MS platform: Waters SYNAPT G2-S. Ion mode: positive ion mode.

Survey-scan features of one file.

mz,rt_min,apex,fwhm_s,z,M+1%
671.561,14.47,6.2e3,14,-,-
777.561,14.47,6.2e3,73,-,-
715.546,14.47,5.7e3,84,-,-
632.577,14.47,4.6e3,14,-,-
763.604,14.47,3.7e3,23,-,-
733.590,14.47,3.6e3,26,-,-
632.540,14.54,1.3e4,43,-,-
617.565,14.54,1.1e4,46,-,-
602.522,14.54,6.9e3,78,-,-
589.541,14.54,5.9e3,29,-,-
793.593,14.54,5.0e3,23,-,-
439.341,14.59,1.1e4,113,-,-
603.497,14.59,1.0e4,96,-,-
593.550,14.59,7.5e3,43,-,-
777.615,14.59,5.8e3,26,-,-
349.183,14.59,4.9e3,53,-,-
549.522,14.59,4.7e3,58,-,-
575.537,14.59,3.7e3,26,-,-
759.562,14.65,1.3e4,9,-,-
876.800,14.65,1.0e4,26,1,55
775.590,14.65,9.4e3,52,1,57
759.608,14.65,8.8e3,49,1,52
754.654,14.65,6.9e3,40,-,-
619.565,14.65,4.2e3,12,-,-
409.331,14.70,1.0e4,38,-,-
801.603,14.70,4.4e3,35,-,-
785.624,14.70,3.7e3,29,-,-
902.815,14.75,8.8e3,26,1,58
708.612,14.75,7.3e3,32,-,-
668.654,14.75,7.0e3,20,-,-
713.568,14.75,6.9e3,35,-,-
481.391,14.75,5.6e3,105,-,-
927.709,14.75,4.7e3,15,-,-
569.433,14.75,4.2e3,12,-,-
675.494,14.75,4.0e3,18,-,-
773.624,14.80,1.4e4,38,1,51
768.670,14.80,9.9e3,35,-,-
273.258,14.80,9.3e3,87,-,-
495.404,14.80,7.3e3,47,-,-
648.627,14.80,6.4e3,20,-,-
411.396,14.80,6.2e3,113,-,-
799.640,14.80,6.2e3,32,-,-
688.618,14.80,5.4e3,12,-,-
675.418,14.80,5.4e3,411,-,-
603.570,14.80,4.6e3,38,-,-
601.552,14.80,4.5e3,35,-,-
599.535,14.80,4.2e3,32,-,-
563.536,14.80,4.1e3,35,-,-
109.101,14.80,4.0e3,215,-,-
661.531,14.85,1.4e4,32,-,-
815.613,14.85,6.5e3,55,-,-
675.552,14.85,5.5e3,29,-,-
577.553,14.85,5.4e3,55,-,-
573.519,14.85,4.3e3,35,-,-
646.468,14.85,4.3e3,44,-,-
663.530,14.90,9.5e3,17,-,-
803.640,14.90,5.7e3,17,-,-
511.398,14.90,5.2e3,43,-,-
397.329,14.90,5.0e3,35,-,-
701.565,14.90,4.6e3,17,-,-
596.596,14.95,6.6e3,110,-,-
633.580,14.95,5.4e3,29,-,-
937.638,14.95,4.6e3,14,-,-
565.356,14.95,4.5e3,515,-,-
697.433,15.03,4.8e3,556,-,-
853.724,15.03,4.7e3,26,-,-
479.481,15.08,1.4e4,40,-,-
813.654,15.08,4.8e3,44,-,-
829.633,15.08,4.5e3,29,-,-
917.713,15.08,4.4e3,14,-,-
587.366,15.08,4.4e3,503,-,-
549.452,15.08,4.2e3,20,-,-
137.096,15.08,3.8e3,26,-,-
326.378,15.08,3.8e3,38,-,-
710.628,15.13,1.4e4,29,1,47
531.514,15.13,8.0e3,35,-,-
437.363,15.13,6.5e3,21,-,-
621.581,15.13,5.8e3,24,-,-
591.569,15.13,5.2e3,41,-,-
736.645,15.18,1.4e4,26,1,49
757.575,15.18,1.4e4,26,1,57
817.639,15.18,1.1e4,32,-,-
721.477,15.18,9.1e3,32,1,61
732.831,15.18,7.5e3,12,-,-
835.605,15.18,6.7e3,18,-,-
339.110,15.18,6.7e3,402,-,-
814.674,15.18,6.5e3,18,-,-
605.585,15.18,5.5e3,35,-,-
827.671,15.18,5.4e3,24,-,-
855.650,15.18,5.3e3,26,-,-
839.670,15.18,5.1e3,29,-,-
853.688,15.18,4.9e3,21,-,-
627.567,15.18,4.8e3,32,-,-
783.588,15.23,1.2e4,23,1,50
956.864,15.23,9.9e3,15,1,66
801.655,15.23,8.4e3,55,1,74
703.582,15.23,7.5e3,26,-,-
768.615,15.23,6.9e3,20,-,-
843.649,15.23,6.1e3,40,-,-
158.154,15.23,5.9e3,419,-,-
698.629,15.23,5.6e3,18,-,-
557.529,15.23,5.4e3,15,-,-
647.597,15.23,4.6e3,12,-,-
745.576,15.28,1.5e4,26,1,48
493.497,15.28,1.3e4,35,-,-
724.643,15.28,1.2e4,29,1,53
762.660,15.28,1.2e4,26,1,51
857.665,15.28,8.3e3,46,1,60
841.682,15.28,8.2e3,55,-,-
867.702,15.28,8.2e3,38,-,-
354.082,15.28,7.6e3,414,-,-
719.557,15.28,6.0e3,21,-,-
869.663,15.28,5.8e3,32,-,-
425.367,15.28,4.8e3,18,-,-
579.569,15.28,4.5e3,35,-,-
340.761,15.28,3.9e3,44,-,-
829.688,15.33,9.6e3,53,-,-
519.513,15.33,8.8e3,32,-,-
849.624,15.33,8.1e3,17,-,-
631.392,15.33,5.3e3,564,-,-
623.385,15.33,4.1e3,359,-,-
635.597,15.38,1.2e4,26,1,49
828.693,15.38,8.8e3,35,-,-
883.682,15.38,8.2e3,32,-,-
855.701,15.38,7.1e3,41,-,-
787.637,15.38,7.0e3,50,-,-
803.620,15.38,7.0e3,49,-,-
937.727,15.38,6.2e3,32,-,-
833.653,15.38,6.0e3,38,-,-
782.691,15.38,5.8e3,29,-,-
816.680,15.38,5.4e3,34,-,-
551.467,15.38,5.3e3,72,-,-
855.740,15.38,4.9e3,32,-,-
831.695,15.38,4.4e3,29,-,-
859.682,15.43,9.2e3,61,-,-
701.604,15.43,7.1e3,17,-,-
871.683,15.43,7.1e3,41,-,-
788.676,15.43,5.2e3,23,-,-
893.719,15.43,5.1e3,23,-,-
886.700,15.43,5.0e3,29,-,-
106.037,15.43,4.8e3,416,-,-
819.643,15.43,4.6e3,14,-,-
383.110,15.43,4.6e3,119,-,-
601.374,15.43,4.3e3,297,-,-
661.612,15.51,1.0e4,23,-,-
660.665,15.51,8.2e3,17,-,-
383.329,15.51,5.5e3,66,-,-
823.623,15.51,5.3e3,14,-,-
897.695,15.51,5.1e3,20,-,-
881.714,15.51,4.3e3,17,-,-
843.703,15.56,1.4e4,49,1,47
863.639,15.56,1.1e4,20,1,56
618.517,15.56,8.5e3,26,-,-
796.707,15.56,8.4e3,35,-,-
565.484,15.56,7.2e3,64,-,-
227.200,15.56,7.1e3,373,-,-
1051.836,15.56,6.7e3,15,-,-
689.602,15.56,6.4e3,12,-,-
830.694,15.56,6.1e3,35,-,-
322.318,15.56,4.4e3,64,-,-
928.665,15.61,1.3e4,344,1,37
255.232,15.61,1.2e4,347,-,-
453.394,15.61,1.2e4,47,-,-
491.409,15.61,1.1e4,38,-,-
869.713,15.61,9.5e3,47,-,-
579.500,15.61,5.4e3,41,-,-
923.761,15.61,4.7e3,12,-,-
559.544,15.66,1.3e4,26,-,-
675.629,15.66,1.1e4,21,1,47
724.718,15.66,8.9e3,15,-,-
911.709,15.66,6.2e3,38,-,-
715.617,15.66,6.0e3,15,-,-
921.746,15.66,5.5e3,29,-,-
883.734,15.66,5.1e3,21,-,-
302.143,15.66,4.9e3,151,-,-
939.741,15.66,4.5e3,12,-,-
877.657,15.71,1.2e4,26,1,56
585.561,15.71,1.1e4,20,-,-
861.680,15.71,8.9e3,49,-,-
887.710,15.71,7.1e3,49,-,-
593.513,15.71,6.3e3,47,-,-
279.159,15.71,4.5e3,99,-,-
915.685,15.76,1.3e4,12,-,-
545.456,15.76,1.3e4,41,1,38
703.620,15.76,1.1e4,12,-,-
810.721,15.76,9.8e3,24,-,-
425.398,15.76,9.4e3,34,-,-
815.669,15.76,8.3e3,61,-,-
897.745,15.76,6.3e3,32,-,-
441.321,15.76,5.9e3,82,-,-
537.453,15.76,5.1e3,61,-,-
831.649,15.81,1.2e4,55,1,64
505.425,15.81,1.1e4,40,-,-
993.763,15.81,8.6e3,26,-,-
154.134,15.81,4.1e3,64,-,-
689.644,15.86,1.5e4,20,1,49
1079.867,15.86,1.2e4,20,1,64
341.018,15.86,1.0e4,93,-,-
824.740,15.86,8.1e3,26,-,-
409.382,15.86,7.5e3,50,-,-
